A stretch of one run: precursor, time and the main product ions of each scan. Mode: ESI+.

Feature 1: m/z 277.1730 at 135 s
70.0630;0.66
84.0419;0.40
86.0952;0.30
130.0515;0.51
147.0735;0.34
169.1348;0.67
183.1465;1.00
211.1441;0.75
244.1254;0.23
264.2061;0.28

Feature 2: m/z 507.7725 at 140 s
191.0777;0.27
208.1081;0.52
217.1203;1.00
235.1160;0.29
237.1113;0.29
266.1170;0.31
314.1686;0.39
346.1532;0.32
363.1748;0.54
428.2261;0.28

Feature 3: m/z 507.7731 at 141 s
155.0919;0.31
181.0961;0.45
217.1141;0.81
266.1227;0.42
314.1665;1.00
345.1691;0.43
363.1839;0.32
473.2287;0.32
474.2102;0.38
491.2398;0.32

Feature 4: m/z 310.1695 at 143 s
70.0668;0.14
84.0789;0.17
104.0553;0.10
120.0831;0.11
147.1106;0.39
217.1329;0.40
226.1546;0.13
244.1631;1.00
245.1608;0.15
300.1596;0.17

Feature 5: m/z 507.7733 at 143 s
110.0727;0.30
181.0943;0.28
217.1143;1.00
246.1171;0.29
266.1196;0.40
314.1685;0.77
315.1697;0.25
363.1767;0.36
473.2182;0.28
474.2060;0.23

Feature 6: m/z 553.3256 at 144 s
184.1002;0.20
211.1406;0.32
212.1027;0.25
229.1546;1.00
230.1147;0.22
267.1274;0.17
309.1437;0.21
325.1826;0.15
326.1846;0.18
440.2477;0.15

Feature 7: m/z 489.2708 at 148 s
116.0689;0.14
136.0742;0.52
183.1476;0.59
211.1405;0.79
233.1272;1.00
261.1209;0.75
262.1241;0.17
263.1342;0.21
279.1320;0.36
376.1816;0.21

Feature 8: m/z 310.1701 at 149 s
70.0657;0.28
84.0784;0.10
120.0810;0.29
130.0849;0.20
147.1115;0.40
217.1344;0.27
226.1526;0.10
227.1477;0.09
244.1644;1.00
245.1533;0.16

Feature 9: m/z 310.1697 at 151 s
70.0629;0.36
120.0794;0.22
130.0854;0.23
147.1134;0.38
217.1311;0.36
218.1308;0.17
226.1516;0.26
244.1650;1.00
245.1645;0.19
300.1703;0.37

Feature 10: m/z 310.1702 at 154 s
70.0668;0.25
84.0850;0.15
104.0451;0.17
147.1130;0.17
217.1305;0.54
226.1536;0.13
227.1382;0.26
244.1692;1.00
245.1351;0.21
300.1712;0.19

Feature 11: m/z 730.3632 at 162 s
215.1380;0.09
217.1311;0.36
226.1537;0.18
244.1628;1.00
245.1635;0.14
310.1967;0.06
340.1280;0.14
396.1712;0.09
488.2827;0.07
730.3642;0.29

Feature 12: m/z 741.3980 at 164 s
155.0803;0.45
183.1467;0.37
230.1118;1.00
284.1394;0.39
337.2232;0.66
365.2170;0.81
484.2816;0.64
512.2853;0.97
594.3202;0.37
741.3953;0.72

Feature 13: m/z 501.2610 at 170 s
155.0828;0.24
183.1466;0.21
213.0876;0.52
229.0971;0.22
230.1126;1.00
233.1226;0.35
240.1705;0.28
245.1285;0.26
261.1223;0.21
337.2196;0.41

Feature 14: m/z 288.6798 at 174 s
110.0716;1.00
117.8423;0.12
178.1338;0.35
179.1388;0.13
222.1511;0.12
223.1543;0.64
224.1507;0.21
234.1232;0.23
251.1471;0.18
252.1541;0.17

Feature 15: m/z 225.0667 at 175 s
152.0448;0.08
153.0463;0.05
171.0588;0.07
179.0592;1.00
180.0613;0.14
181.0732;0.11
196.0599;0.05
197.0714;0.12
207.0535;0.36
208.0542;0.09

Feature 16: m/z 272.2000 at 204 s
104.0516;0.09
146.0580;0.09
159.0687;0.49
172.0745;0.26
184.0742;0.15
185.0750;0.11
186.0888;0.10
198.0905;0.10
270.1822;0.31
272.1988;1.00

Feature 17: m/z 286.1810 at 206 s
158.0568;0.83
159.0636;0.94
162.0484;0.27
172.0704;0.27
174.0424;0.34
175.0606;0.59
183.0724;0.27
184.0743;0.47
188.0701;0.29
286.1801;1.00

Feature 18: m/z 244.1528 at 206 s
158.0580;0.62
159.0647;1.00
162.0508;0.28
172.0752;0.42
173.0783;0.27
184.0743;0.16
185.0809;0.29
186.0883;0.14
198.0906;0.45
212.1058;0.15

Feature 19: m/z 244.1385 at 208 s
158.0574;1.00
159.0669;0.83
160.0710;0.30
162.0508;0.32
172.0758;0.34
175.0602;0.20
176.0665;0.19
183.0660;0.29
198.0855;0.23
216.0962;0.31

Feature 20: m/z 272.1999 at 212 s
159.0650;0.39
168.0842;0.05
172.0755;0.18
184.0767;0.43
185.0816;0.13
186.0833;0.08
198.0911;0.09
199.1421;0.07
270.1837;0.44
272.1986;1.00

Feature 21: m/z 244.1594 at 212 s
79.0507;0.19
159.0662;1.00
160.0709;0.35
170.0568;0.18
172.0727;0.39
175.0555;0.22
183.0654;0.28
184.0724;0.83
185.0748;0.31
212.0986;0.36

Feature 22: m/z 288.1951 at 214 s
158.0599;0.15
159.0675;0.25
160.0767;0.23
175.0601;0.28
183.0654;0.20
184.0735;0.21
186.0891;0.14
270.1851;0.31
286.1856;0.33
288.1938;1.00

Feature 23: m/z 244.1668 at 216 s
159.0646;0.82
160.0707;0.14
172.0737;0.44
174.0498;0.12
175.0573;0.26
184.0705;0.13
185.0810;0.13
226.1069;0.08
242.1543;0.22
244.1678;1.00

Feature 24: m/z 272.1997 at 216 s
159.0654;0.25
160.0666;0.06
172.0725;0.28
184.0715;0.30
185.0788;0.17
186.0868;0.09
188.0652;0.09
198.0852;0.07
270.1888;0.44
272.2001;1.00

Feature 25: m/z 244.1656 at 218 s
146.0560;0.16
147.0663;0.06
159.0662;0.33
160.0709;0.08
172.0727;0.09
175.0638;0.15
184.0707;0.11
185.0841;0.07
186.0862;0.06
244.1670;1.00

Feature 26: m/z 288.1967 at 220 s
158.0555;0.24
159.0660;0.63
160.0700;0.24
175.0600;0.32
184.0733;0.40
186.0773;0.31
188.0706;0.27
198.0879;1.00
270.1800;0.88
286.1786;0.97

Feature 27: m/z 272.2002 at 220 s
158.0567;0.08
159.0687;0.29
160.0727;0.14
168.0755;0.09
172.0763;0.32
184.0744;0.44
185.0807;0.19
198.0894;0.07
270.1849;0.32
272.2002;1.00

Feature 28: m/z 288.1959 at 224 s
146.0580;0.13
159.0654;0.29
162.0539;0.09
175.0617;0.19
183.0665;0.11
184.0731;0.13
198.0891;0.26
270.1839;0.19
286.1789;0.31
288.1948;1.00

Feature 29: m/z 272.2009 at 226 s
159.0678;0.34
172.0756;0.31
173.0795;0.10
175.0694;0.06
184.0738;0.51
185.0806;0.17
186.0898;0.09
198.0910;0.07
270.1853;0.49
272.1994;1.00

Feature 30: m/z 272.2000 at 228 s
159.0655;0.37
160.0722;0.07
172.0739;0.22
173.0829;0.05
184.0726;0.30
185.0790;0.20
186.0897;0.07
188.0774;0.05
270.1841;0.46
272.1993;1.00

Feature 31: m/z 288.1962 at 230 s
159.0663;0.32
172.0754;0.16
184.0740;0.23
185.0793;0.11
186.0878;0.11
198.0892;0.18
270.1845;0.61
271.1870;0.10
286.1809;0.37
288.1949;1.00

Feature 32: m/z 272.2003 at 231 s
159.0666;0.57
160.0724;0.06
172.0757;0.23
175.0606;0.06
184.0713;0.34
185.0793;0.21
186.0895;0.14
198.0871;0.03
270.1844;0.41
272.1999;1.00

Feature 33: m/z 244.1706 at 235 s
130.0630;0.02
159.0664;0.35
160.0697;0.07
172.0745;0.17
173.0769;0.02
184.0749;0.11
185.0793;0.05
186.0839;0.02
242.1521;0.07
244.1691;1.00

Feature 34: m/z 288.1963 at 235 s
158.0592;0.06
159.0658;0.31
175.0601;0.06
183.0629;0.07
184.0740;0.14
188.0687;0.07
198.0892;0.17
199.0956;0.07
286.1771;0.35
288.1949;1.00

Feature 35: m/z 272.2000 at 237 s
159.0664;0.52
160.0712;0.08
172.0735;0.24
173.0762;0.06
175.0648;0.08
184.0753;0.31
185.0821;0.18
198.0912;0.06
270.1839;0.38
272.2000;1.00

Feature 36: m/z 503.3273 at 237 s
156.9449;0.04
171.1342;0.04
175.0804;0.05
243.1558;0.06
244.1682;1.00
245.1692;0.14
259.1962;0.04
260.1645;0.44
362.1223;0.03
500.1011;0.04

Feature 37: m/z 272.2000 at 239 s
159.0655;0.37
160.0717;0.08
172.0748;0.26
173.0812;0.07
175.0657;0.06
184.0753;0.27
185.0815;0.17
186.0897;0.09
270.1833;0.46
272.1996;1.00

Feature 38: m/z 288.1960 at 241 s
159.0674;0.36
162.0524;0.13
172.0766;0.17
175.0622;0.27
184.0749;0.21
186.0815;0.14
198.0894;0.12
240.1360;0.08
286.1803;0.41
288.1941;1.00

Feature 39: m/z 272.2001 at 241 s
159.0676;0.41
160.0676;0.07
172.0760;0.12
173.0780;0.04
184.0730;0.24
185.0787;0.14
186.0894;0.09
198.0905;0.05
270.1854;0.45
272.1989;1.00

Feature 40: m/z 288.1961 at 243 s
159.0665;0.27
160.0719;0.05
162.0565;0.12
172.0765;0.09
175.0616;0.17
184.0718;0.10
188.0698;0.08
198.0909;0.13
286.1808;0.28
288.1957;1.00

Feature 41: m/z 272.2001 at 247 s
146.0572;0.06
159.0668;0.56
160.0719;0.09
172.0753;0.29
173.0768;0.06
184.0750;0.39
185.0803;0.18
186.0883;0.10
270.1839;0.43
272.2000;1.00

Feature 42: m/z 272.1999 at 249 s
159.0659;0.51
160.0706;0.08
168.0791;0.06
172.0742;0.27
184.0753;0.38
185.0810;0.22
186.0862;0.10
198.0899;0.07
270.1854;0.40
272.2003;1.00

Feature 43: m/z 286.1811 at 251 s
146.0584;0.14
158.0585;0.27
159.0654;0.52
172.0734;0.24
175.0612;0.27
183.0666;0.19
184.0755;0.50
185.0791;0.15
198.0895;0.41
286.1804;1.00

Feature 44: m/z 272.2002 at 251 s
159.0674;0.40
160.0712;0.07
172.0741;0.25
173.0809;0.05
175.0605;0.03
184.0742;0.36
185.0816;0.18
186.0857;0.09
270.1859;0.51
272.2005;1.00

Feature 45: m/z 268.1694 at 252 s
159.0661;0.40
160.0754;0.04
168.0805;0.11
172.0731;0.20
184.0753;1.00
185.0837;0.36
186.0919;0.10
198.0901;0.06
200.1113;0.04
210.0899;0.04

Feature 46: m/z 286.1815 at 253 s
158.0582;0.13
159.0660;0.37
162.0532;0.13
172.0741;0.19
175.0625;0.18
183.0652;0.15
184.0739;0.37
185.0796;0.14
198.0899;0.43
286.1788;1.00

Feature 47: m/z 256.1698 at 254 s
146.0573;0.11
147.0677;0.09
159.0644;0.41
172.0729;0.31
175.0615;0.24
184.0742;0.43
185.0789;0.24
186.0542;1.00
188.0653;0.20
256.1694;0.24

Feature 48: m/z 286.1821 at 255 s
158.0581;0.16
159.0668;0.37
162.0549;0.14
172.0757;0.14
175.0612;0.21
183.0663;0.13
184.0743;0.47
186.0788;0.12
198.0896;0.52
286.1808;1.00

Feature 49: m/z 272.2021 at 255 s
159.0663;0.30
160.0726;0.06
172.0746;0.17
173.0794;0.04
184.0755;0.27
185.0821;0.12
186.0873;0.08
198.0906;0.03
270.1857;0.40
272.2018;1.00

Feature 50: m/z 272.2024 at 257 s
159.0675;0.49
160.0709;0.05
172.0748;0.29
173.0797;0.04
175.0606;0.04
184.0745;0.36
185.0819;0.16
186.0871;0.08
270.1858;0.44
272.2010;1.00

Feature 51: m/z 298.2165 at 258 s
159.0660;0.39
160.0719;0.12
172.0735;0.60
173.0781;0.12
184.0725;0.11
198.0909;0.13
202.0777;0.07
251.0214;0.07
296.1939;0.14
298.2126;1.00

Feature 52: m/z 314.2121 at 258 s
159.0665;0.26
160.0681;0.16
172.0742;0.28
173.0874;0.16
175.0659;0.12
184.0745;0.41
212.1044;0.11
296.1987;0.11
298.2274;0.16
314.2112;1.00

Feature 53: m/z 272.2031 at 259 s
159.0673;0.41
160.0705;0.04
168.0798;0.03
172.0745;0.18
173.0804;0.04
184.0754;0.33
185.0818;0.17
186.0883;0.07
270.1861;0.38
272.2016;1.00

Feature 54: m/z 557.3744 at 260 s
159.0683;0.12
270.1851;1.00
271.1894;0.22
272.1992;0.92
273.2030;0.34
282.1474;0.06
286.1809;0.65
287.1857;0.10
288.1952;0.39
289.1932;0.09

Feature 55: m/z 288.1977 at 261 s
159.0667;0.44
162.0535;0.09
172.0744;0.10
175.0618;0.15
184.0761;0.15
185.0780;0.07
186.0858;0.13
198.0907;0.16
286.1809;0.28
288.1963;1.00

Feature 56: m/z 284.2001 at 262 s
158.0598;0.29
159.0672;0.36
172.0752;0.29
175.0614;0.22
183.0670;0.29
184.0759;0.51
185.0818;0.20
198.0900;1.00
212.1080;0.20
284.1995;0.25

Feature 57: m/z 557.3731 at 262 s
162.0490;0.05
270.1882;1.00
271.1926;0.07
272.2005;0.99
273.2036;0.31
276.1627;0.06
286.1812;0.45
288.1954;0.49
289.1971;0.09
492.7600;0.06

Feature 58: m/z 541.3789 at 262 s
159.0656;0.04
186.1476;0.05
270.1847;1.00
271.1851;0.11
272.2006;1.00
273.2026;0.11
288.1922;0.05
309.1693;0.04
330.1592;0.04
496.0198;0.03

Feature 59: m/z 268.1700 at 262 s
159.0662;0.18
160.0739;0.03
168.0800;0.08
170.0575;0.04
172.0761;0.13
184.0752;1.00
185.0823;0.40
186.0894;0.10
198.0900;0.06
199.0961;0.04

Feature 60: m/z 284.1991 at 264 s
158.0588;0.18
159.0667;0.55
162.0519;0.17
172.0743;0.21
175.0606;0.19
183.0668;0.23
184.0753;0.69
185.0804;0.17
186.0591;0.18
198.0892;1.00

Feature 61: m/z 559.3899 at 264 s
160.0712;0.03
185.0791;0.05
270.1843;0.67
271.1898;0.11
272.2009;1.00
273.2000;0.08
286.1808;0.42
287.1828;0.12
288.1959;0.70
289.1990;0.10

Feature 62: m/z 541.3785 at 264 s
168.0841;0.04
186.0864;0.03
188.0655;0.04
203.0196;0.04
270.1848;1.00
271.1927;0.15
272.1987;0.63
273.2052;0.13
286.1813;0.05
288.2069;0.03

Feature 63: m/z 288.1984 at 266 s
158.0591;0.05
159.0670;0.40
162.0537;0.07
172.0751;0.13
175.0609;0.07
184.0739;0.14
186.0882;0.10
198.0900;0.14
286.1801;0.22
288.1962;1.00

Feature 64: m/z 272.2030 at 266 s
159.0671;0.34
160.0705;0.05
172.0748;0.19
173.0795;0.05
175.0607;0.04
184.0743;0.25
185.0814;0.13
186.0891;0.05
270.1845;0.36
272.2010;1.00

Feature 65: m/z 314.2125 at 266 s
158.0613;0.16
159.0694;0.15
160.0748;0.12
162.0531;0.13
172.0760;0.28
174.0501;0.11
175.0576;0.14
176.0687;0.15
184.0736;0.26
314.2106;1.00

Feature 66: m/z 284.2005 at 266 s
158.0594;0.20
159.0661;0.40
172.0738;0.32
174.0529;0.19
183.0658;0.26
184.0744;0.95
186.0580;0.23
198.0895;1.00
212.1043;0.19
240.1370;0.18

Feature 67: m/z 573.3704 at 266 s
159.0683;0.03
162.0540;0.04
186.0863;0.03
199.1026;0.05
284.2017;0.04
286.1796;1.00
287.1794;0.23
288.1934;0.86
289.1955;0.15
290.2021;0.05

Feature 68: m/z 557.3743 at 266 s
159.0602;0.03
233.8537;0.06
270.1827;1.00
271.1861;0.19
272.1995;1.00
273.2040;0.10
286.1779;0.72
287.1818;0.17
288.1938;0.72
289.1953;0.13

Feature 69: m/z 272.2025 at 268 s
159.0673;0.39
160.0706;0.04
172.0748;0.21
173.0810;0.04
175.0614;0.04
184.0754;0.30
185.0811;0.16
186.0868;0.07
270.1854;0.34
272.2012;1.00

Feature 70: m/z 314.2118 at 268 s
158.0591;0.12
159.0653;0.43
162.0529;0.20
172.0746;0.33
175.0603;0.17
176.0702;0.13
184.0738;0.43
188.0673;0.21
296.1938;0.22
314.2093;1.00

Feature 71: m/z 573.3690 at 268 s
270.1873;0.04
284.2033;0.04
286.1801;1.00
287.1805;0.14
288.1934;0.79
289.2009;0.09
290.2086;0.03
298.2160;0.03
299.2192;0.05
477.7496;0.03

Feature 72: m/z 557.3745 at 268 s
198.0829;0.23
270.1849;1.00
271.1876;0.28
272.2022;0.99
273.2111;0.16
284.2033;0.11
286.1804;0.96
287.1852;0.14
288.1950;0.72
289.2012;0.17

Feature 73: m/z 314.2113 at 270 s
159.0670;0.47
162.0514;0.12
172.0746;0.32
176.0676;0.16
184.0759;0.16
188.0684;0.24
198.0874;0.12
202.0808;0.14
216.0954;0.15
314.2105;1.00

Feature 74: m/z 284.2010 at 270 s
159.0650;0.41
160.0744;0.21
172.0757;0.31
183.0674;0.18
184.0744;0.99
185.0818;0.17
186.0583;0.35
198.0905;1.00
212.1065;0.17
284.2000;0.32

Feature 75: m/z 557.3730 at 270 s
159.0701;0.05
270.1859;1.00
271.1873;0.19
272.2003;0.75
273.2049;0.23
284.1984;0.10
286.1810;0.58
287.1843;0.09
288.1956;0.46
289.1987;0.07

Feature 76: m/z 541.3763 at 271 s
185.0856;0.03
270.1846;1.00
271.1902;0.27
272.2003;0.94
273.2023;0.11

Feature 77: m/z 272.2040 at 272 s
159.0682;0.47
160.0715;0.05
168.0796;0.03
172.0755;0.22
173.0806;0.04
184.0761;0.30
185.0816;0.14
186.0880;0.05
270.1862;0.38
272.2022;1.00

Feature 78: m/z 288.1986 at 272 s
158.0603;0.03
159.0669;0.25
162.0539;0.06
172.0738;0.07
175.0608;0.10
184.0745;0.08
186.0867;0.06
198.0897;0.09
286.1805;0.15
288.1961;1.00

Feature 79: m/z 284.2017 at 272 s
146.0577;0.20
159.0675;0.54
172.0739;0.28
174.0556;0.22
175.0610;0.20
184.0741;0.71
185.0820;0.21
186.0546;0.47
198.0899;1.00
284.1991;0.29

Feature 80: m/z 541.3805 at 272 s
270.1844;0.59
271.1871;0.13
272.2003;1.00
273.2023;0.14

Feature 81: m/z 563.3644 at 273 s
144.0378;0.08
270.1884;0.08
272.1972;1.00
273.2049;0.62
288.1920;0.72
289.1997;0.58
290.1921;0.26
294.1835;0.14
296.2050;0.06
360.9950;0.08

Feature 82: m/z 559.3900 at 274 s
270.1857;0.21
271.1881;0.04
272.0094;0.03
272.1996;1.00
273.2057;0.14
274.1721;0.02
286.1834;0.03
288.1951;0.62
289.1980;0.11

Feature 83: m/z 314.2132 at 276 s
158.0592;0.11
159.0655;0.40
162.0508;0.10
172.0741;0.26
175.0616;0.14
183.0654;0.09
184.0746;0.47
185.0782;0.22
188.0698;0.09
314.2106;1.00

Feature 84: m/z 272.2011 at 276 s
159.0670;0.42
160.0704;0.05
172.0745;0.31
175.0610;0.11
184.0751;0.27
185.0820;0.12
186.0629;0.05
200.0980;0.05
270.1854;0.29
272.1985;1.00

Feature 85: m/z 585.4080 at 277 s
172.0757;0.07
286.2019;0.05
288.1989;0.42
289.1886;0.09
296.2022;0.17
297.2328;0.05
298.2163;1.00
299.2220;0.20
300.2015;0.14
301.1895;0.04

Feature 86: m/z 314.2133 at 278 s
158.0602;0.12
159.0658;0.37
160.0727;0.14
162.0526;0.10
172.0750;0.34
175.0603;0.12
176.0670;0.10
184.0740;0.19
188.0682;0.10
314.2109;1.00

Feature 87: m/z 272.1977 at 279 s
159.0664;0.27
168.0753;0.08
172.0753;0.26
173.0820;0.05
175.0598;0.11
184.0724;0.31
185.0855;0.19
186.0553;0.19
270.1858;0.25
272.1983;1.00

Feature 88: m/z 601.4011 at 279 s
159.0716;0.03
218.0844;0.03
269.2048;0.03
286.2053;0.05
288.1928;0.54
289.1982;0.15
312.1964;0.06
314.2103;1.00
315.2138;0.22
376.8251;0.04

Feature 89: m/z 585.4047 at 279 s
174.0028;0.07
186.0864;0.04
284.2071;0.06
288.1929;0.67
289.1915;0.10
296.1989;0.10
297.2100;0.05
298.2155;1.00
299.2206;0.37
310.1784;0.07

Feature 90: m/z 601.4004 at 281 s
146.0189;0.03
160.0702;0.04
174.0562;0.04
199.0976;0.03
228.1387;0.03
288.1939;0.34
289.1901;0.04
296.1974;0.04
314.2125;1.00
315.2138;0.17

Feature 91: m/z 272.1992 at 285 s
158.0573;0.10
159.0667;0.12
160.0685;0.21
172.0790;0.07
184.0770;0.31
185.0843;0.13
186.0843;0.13
188.0755;0.06
270.1826;0.29
272.1975;1.00

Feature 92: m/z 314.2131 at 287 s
158.0589;0.12
159.0655;0.34
160.0710;0.09
162.0528;0.08
172.0747;0.20
175.0601;0.10
184.0739;0.20
198.0898;0.10
296.1977;0.08
314.2108;1.00

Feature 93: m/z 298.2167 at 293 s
159.0666;0.32
168.0762;0.05
172.0756;0.18
173.0828;0.05
184.0737;0.27
185.0783;0.08
186.0894;0.07
198.0920;0.05
296.2053;0.08
298.2157;1.00

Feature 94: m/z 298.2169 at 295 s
159.0664;0.24
160.0728;0.05
168.0780;0.06
172.0759;0.25
184.0747;0.36
185.0816;0.20
186.0863;0.10
198.0909;0.04
210.0902;0.07
298.2174;1.00

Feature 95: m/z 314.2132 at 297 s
146.0596;0.09
159.0658;0.13
172.0735;0.11
174.0512;0.06
175.0604;0.16
184.0747;0.08
188.0691;0.10
198.0905;0.06
312.2255;0.09
314.2106;1.00

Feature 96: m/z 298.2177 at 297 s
159.0657;0.24
168.0809;0.03
172.0748;0.20
173.0785;0.04
184.0740;0.37
185.0828;0.18
186.0876;0.07
198.0877;0.04
296.1983;0.05
298.2152;1.00

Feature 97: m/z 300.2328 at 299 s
159.0656;0.25
160.0714;0.04
168.0777;0.02
172.0728;0.16
184.0744;0.18
185.0817;0.11
186.0881;0.05
198.0862;0.02
298.2160;0.48
300.2310;1.00

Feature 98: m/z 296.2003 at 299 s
159.0666;0.42
160.0683;0.05
168.0755;0.11
172.0763;0.34
184.0744;1.00
185.0798;0.69
186.0869;0.16
198.0888;0.14
210.0876;0.05
296.1985;0.12

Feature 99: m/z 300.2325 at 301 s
159.0656;0.19
160.0704;0.03
168.0813;0.01
172.0750;0.14
173.0811;0.03
184.0743;0.15
185.0807;0.13
186.0878;0.07
298.2146;0.49
300.2304;1.00

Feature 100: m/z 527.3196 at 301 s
193.1074;0.07
204.1198;0.07
211.1309;0.84
227.1568;0.08
263.0382;0.07
315.1825;0.07
357.1832;1.00
358.1934;0.07
381.2610;0.82
382.2587;0.34

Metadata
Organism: Pseudomonas aeruginosa
MS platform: microTOF LC
This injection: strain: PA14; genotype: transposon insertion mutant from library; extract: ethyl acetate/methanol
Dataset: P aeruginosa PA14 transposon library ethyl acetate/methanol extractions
